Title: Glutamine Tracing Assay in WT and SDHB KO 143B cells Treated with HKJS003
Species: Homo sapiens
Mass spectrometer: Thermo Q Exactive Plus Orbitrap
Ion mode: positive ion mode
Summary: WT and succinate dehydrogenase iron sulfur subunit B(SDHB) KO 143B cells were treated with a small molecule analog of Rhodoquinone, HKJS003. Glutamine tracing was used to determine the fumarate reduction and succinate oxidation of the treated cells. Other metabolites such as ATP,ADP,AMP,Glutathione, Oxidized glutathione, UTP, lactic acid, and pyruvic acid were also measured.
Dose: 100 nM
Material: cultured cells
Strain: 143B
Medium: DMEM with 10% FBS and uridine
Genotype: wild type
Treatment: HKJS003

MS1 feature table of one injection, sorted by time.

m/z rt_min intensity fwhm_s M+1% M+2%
281.939 12.16 3.1e4 41 - -
104.107 12.18 2.1e5 12 - -
487.214 12.18 8.0e4 20 - -
325.161 12.18 4.4e4 17 - -
198.149 12.18 3.3e4 15 - -
156.133 12.18 2.3e4 12 - -
91.055 12.21 6.8e4 9 - -
118.090 12.21 5.8e4 23 - -
130.164 12.21 5.6e4 25 - -
123.117 12.21 3.5e4 87 - -
106.087 12.21 3.5e4 41 - -
171.157 12.21 3.2e4 10 - -
192.102 12.23 2.9e4 70 - -
150.128 12.23 2.2e4 6 - -
84.056 12.26 3.4e4 15 - -
152.036 12.26 2.9e4 16 - -
160.076 12.28 2.0e5 49 - -
147.105 12.28 5.9e4 13 - -
222.116 12.28 4.0e4 10 - -
170.154 12.28 3.0e4 12 - -
157.134 12.30 3.5e5 183 - -
250.051 12.30 1.2e5 23 - -
131.086 12.30 1.0e5 173 - -
355.155 12.30 9.8e4 33 - -
289.041 12.30 6.7e4 33 - -
130.154 12.30 4.9e4 20 - -
171.102 12.30 4.7e4 105 - -
197.154 12.30 4.3e4 93 - -
168.978 12.30 3.5e4 22 - -
132.056 12.30 3.2e4 6 - -
191.077 12.33 4.7e5 19 - -
275.208 12.33 1.3e5 20 - -
209.075 12.33 1.2e5 29 - -
335.090 12.33 9.6e4 103 - -
289.054 12.33 8.5e4 17 - -
311.036 12.33 6.8e4 20 - -
163.123 12.33 4.7e4 36 - -
75.103 12.33 3.6e4 13 - -
279.102 12.33 3.4e4 62 - -
687.202 12.33 2.7e4 13 - -
